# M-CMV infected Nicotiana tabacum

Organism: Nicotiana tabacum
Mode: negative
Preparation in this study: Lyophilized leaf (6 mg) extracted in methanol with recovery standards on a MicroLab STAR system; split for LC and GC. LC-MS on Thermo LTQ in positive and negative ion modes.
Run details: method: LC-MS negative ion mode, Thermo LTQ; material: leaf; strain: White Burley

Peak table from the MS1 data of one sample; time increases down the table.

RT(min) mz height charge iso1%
2.93 869.3 5.4e2 - -
2.94 284.2 3.3e3 - -
2.94 841.1 3.2e3 1 49
2.94 640.1 2.8e3 1 33
2.94 857.1 2.8e3 - -
2.94 607.4 2.7e3 1 15
2.94 420.1 2.7e3 - -
2.94 506.6 1.6e3 - -
2.94 238.1 1.2e3 - -
2.94 455.2 1.1e3 - -
2.94 466.5 9.7e2 - -
2.94 543.3 9.6e2 1 47
2.94 863.1 8.8e2 - -
2.94 441.2 8.0e2 - -
2.94 407.0 7.9e2 - -
2.94 561.5 7.7e2 - -
2.94 658.0 7.2e2 - -
2.94 460.3 6.6e2 - -
2.94 322.2 6.3e2 - -
2.94 542.2 6.3e2 - -
2.94 512.3 5.7e2 - -
2.94 336.4 5.2e2 - -
2.95 305.2 2.7e3 - -
2.95 378.2 1.9e3 - -
2.95 332.2 1.7e3 - -
2.95 451.0 1.6e3 1 40
2.95 734.0 1.3e3 - -
2.95 513.3 1.3e3 - -
2.95 307.1 1.1e3 - -
2.95 492.3 8.7e2 - -
2.95 478.3 8.4e2 - -
2.95 472.3 8.0e2 - -
2.95 539.3 7.4e2 - -
2.95 347.4 7.0e2 - -
2.95 454.1 6.6e2 - -
2.95 484.8 6.2e2 - -
2.95 570.0 6.1e2 - -
2.95 474.5 5.8e2 - -
2.95 545.4 5.8e2 - -
2.96 467.3 3.5e3 - -
